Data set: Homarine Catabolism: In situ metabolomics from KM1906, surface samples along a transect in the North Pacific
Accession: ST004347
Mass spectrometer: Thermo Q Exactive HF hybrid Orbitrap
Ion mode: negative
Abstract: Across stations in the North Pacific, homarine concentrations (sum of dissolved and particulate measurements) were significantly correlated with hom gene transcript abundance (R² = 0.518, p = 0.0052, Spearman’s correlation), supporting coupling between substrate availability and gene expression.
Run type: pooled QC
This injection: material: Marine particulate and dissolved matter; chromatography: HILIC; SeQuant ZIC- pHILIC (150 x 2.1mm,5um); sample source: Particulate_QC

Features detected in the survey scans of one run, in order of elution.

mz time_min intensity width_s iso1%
622.997 10.80 1.8e5 18 -
658.666 10.80 1.6e5 17 -
498.991 10.80 1.6e5 22 -
730.003 10.80 1.6e5 14 -
659.998 10.80 1.5e5 18 -
498.325 10.80 1.5e5 18 -
437.486 10.80 1.5e5 22 -
692.670 10.80 1.5e5 17 25
499.656 10.80 1.5e5 22 -
642.330 10.80 1.4e5 15 -
570.993 10.80 1.4e5 13 -
766.004 10.80 1.3e5 5 -
595.497 10.80 1.3e5 24 -
568.996 10.80 1.3e5 21 -
802.005 10.80 1.2e5 13 -
840.669 10.80 1.2e5 11 -
110.916 10.80 1.1e5 31 -
625.993 10.80 1.1e5 25 42
834.677 10.80 1.1e5 11 -
553.325 10.80 1.1e5 18 -
275.481 10.80 1.0e5 18 -
434.491 10.80 9.6e4 14 -
803.336 10.80 9.6e4 5 -
642.995 10.80 9.5e4 14 -
783.671 10.80 9.1e4 12 -
465.984 10.80 9.0e4 15 -
639.667 10.80 8.5e4 8 -
606.994 10.80 8.3e4 8 -
730.668 10.80 8.1e4 19 -
146.966 10.80 8.0e4 32 -
445.987 10.80 7.5e4 16 -
426.323 10.80 7.2e4 7 -
621.000 10.80 7.1e4 23 -
697.996 10.80 7.0e4 16 -
692.005 10.80 6.7e4 17 -
380.489 10.80 6.6e4 24 -
553.990 10.80 6.6e4 21 -
463.655 10.80 6.3e4 17 -
841.999 10.80 6.3e4 21 -
704.499 10.80 6.1e4 12 65
439.484 10.80 5.2e4 13 -
355.984 10.82 4.0e5 26 -
328.484 10.82 3.9e5 23 -
248.979 10.82 3.9e5 42 -
836.009 10.82 3.5e5 15 56
695.333 10.82 3.1e5 14 -
836.675 10.82 3.1e5 16 32
246.982 10.82 3.1e5 31 -
695.999 10.82 2.8e5 17 -
694.001 10.82 2.7e5 12 -
694.667 10.82 2.7e5 18 -
357.981 10.82 2.5e5 22 -
463.988 10.82 2.2e5 25 -
331.480 10.82 2.1e5 31 -
489.491 10.82 2.0e5 22 -
696.664 10.82 1.9e5 18 -
382.486 10.82 1.8e5 31 -
785.003 10.82 1.8e5 15 45
677.000 10.82 1.7e5 13 41
596.496 10.82 1.6e5 22 -
411.983 10.82 1.5e5 27 34
597.495 10.82 1.5e5 23 -
381.487 10.82 1.4e5 22 -
435.489 10.82 1.4e5 19 -
353.987 10.82 1.4e5 31 -
640.999 10.82 1.3e5 15 -
801.339 10.82 1.3e5 5 -
660.663 10.82 1.3e5 18 -
598.493 10.82 1.2e5 22 -
569.994 10.82 1.2e5 13 -
332.478 10.82 1.1e5 18 -
606.328 10.82 1.1e5 11 -
658.001 10.82 1.1e5 12 -
514.994 10.82 9.7e4 14 -
640.333 10.82 9.7e4 22 -
428.319 10.82 9.6e4 9 -
605.663 10.82 9.4e4 14 -
385.482 10.82 9.3e4 19 -
587.994 10.82 8.9e4 13 -
675.002 10.82 8.2e4 14 66
594.499 10.82 7.6e4 20 -
587.329 10.82 7.4e4 7 -
657.335 10.82 7.2e4 24 -
785.669 10.82 7.1e4 13 113
604.997 10.82 7.0e4 20 -
624.661 10.82 7.0e4 12 176
519.987 10.82 7.0e4 14 -
496.993 10.82 6.7e4 24 -
729.337 10.82 6.3e4 13 -
732.665 10.82 6.3e4 9 85
758.501 10.82 6.0e4 24 -
518.655 10.82 5.9e4 25 -
545.490 10.82 5.9e4 22 -
428.985 10.82 5.6e4 8 -
406.990 10.82 5.5e4 18 -
586.663 10.82 5.3e4 21 -
622.664 10.82 5.3e4 13 -
783.006 10.83 1.6e5 15 -
784.336 10.83 1.1e5 13 -
500.322 10.83 9.7e4 20 -
676.334 10.83 9.6e4 18 -
781.008 10.83 7.0e4 16 -
874.006 10.83 5.8e4 9 -
112.984 10.85 1.4e5 83 -
96.921 10.88 2.1e5 25 -
174.045 10.90 3.1e5 6 -
176.042 10.90 2.1e5 6 -
199.019 10.94 8.7e4 7 -
330.061 10.96 3.2e5 12 -
144.869 10.96 2.6e5 6 -
146.866 10.96 2.4e5 5 -
145.051 10.96 2.2e5 6 -
121.051 10.96 1.5e5 3 -
234.931 10.96 1.0e5 5 -
134.035 10.96 9.7e4 4 -
253.075 10.96 9.4e4 5 -
136.051 10.96 8.7e4 13 -
148.051 10.96 8.6e4 7 -
122.035 10.96 7.1e4 3 -
316.902 10.96 6.0e4 3 -
277.931 10.96 5.5e4 5 -
130.995 10.97 4.0e5 4 -
276.932 10.97 3.7e5 5 -
257.925 10.97 2.7e5 5 -
164.839 10.97 2.3e5 4 -
162.842 10.97 2.3e5 5 -
259.921 10.97 1.8e5 4 -
76.953 10.97 1.6e5 4 -
125.006 10.97 1.4e5 7 -
288.120 10.97 1.2e5 5 -
149.071 10.97 1.2e5 5 -
260.918 10.97 1.1e5 5 -
202.083 10.97 1.0e5 4 -
78.950 10.97 1.0e5 5 -
166.835 10.97 1.0e5 5 -
130.061 10.97 9.6e4 4 -
228.064 10.97 9.2e4 5 -
335.902 10.97 8.9e4 6 -
268.801 10.97 8.8e4 4 -
160.061 10.97 8.3e4 7 -
275.935 10.97 8.2e4 5 -
279.075 10.97 7.9e4 4 -
334.913 10.97 7.3e4 4 -
392.883 10.97 7.1e4 3 -
249.056 10.97 7.1e4 5 -
108.901 10.97 6.8e4 23 -
414.876 10.97 6.4e4 5 -
190.072 10.97 6.4e4 5 -
125.003 10.97 5.7e4 7 -
336.899 10.99 4.0e5 6 31
287.911 10.99 3.9e5 6 -
223.029 10.99 2.8e5 4 -
191.019 10.99 2.5e5 8 -
328.963 10.99 2.4e5 6 -
132.953 10.99 2.4e5 4 -
237.061 10.99 2.3e5 5 -
212.928 10.99 2.2e5 6 -
247.059 10.99 2.1e5 8 -
257.939 10.99 2.1e5 6 -
136.891 10.99 2.1e5 8 -
233.924 10.99 1.9e5 7 -
152.883 10.99 1.9e5 5 -
150.886 10.99 1.9e5 5 -
159.066 10.99 1.8e5 6 -
241.921 10.99 1.8e5 5 -
239.924 10.99 1.8e5 5 -
187.097 10.99 1.7e5 5 -
61.001 10.99 1.7e5 7 -
217.071 10.99 1.7e5 5 -
299.880 10.99 1.6e5 4 -
160.841 10.99 1.6e5 7 -
159.983 10.99 1.5e5 4 -
289.908 10.99 1.4e5 7 -
145.013 10.99 1.4e5 11 -
162.838 10.99 1.4e5 5 -
179.055 10.99 1.4e5 7 -
357.839 10.99 1.4e5 4 -
386.921 10.99 1.3e5 5 -
74.961 10.99 1.3e5 13 -
297.883 10.99 1.3e5 4 -
377.086 10.99 1.2e5 5 -
328.168 10.99 1.2e5 5 -
185.990 10.99 1.1e5 5 -
319.006 10.99 1.0e5 4 -
191.035 10.99 1.0e5 4 -
201.076 10.99 7.9e4 9 -
231.098 10.99 7.7e4 6 -
259.936 10.99 6.6e4 7 -
301.104 10.99 6.6e4 6 -
197.807 11.00 3.9e5 6 -
187.061 11.00 3.3e5 6 -
189.076 11.00 3.0e5 6 -
195.810 11.00 2.9e5 6 -
174.828 11.00 2.8e5 7 -
170.045 11.00 2.7e5 6 -
203.092 11.00 2.6e5 5 -
136.862 11.00 2.6e5 7 -
249.022 11.00 2.5e5 4 -
199.805 11.00 2.2e5 6 -
275.029 11.00 2.0e5 5 -
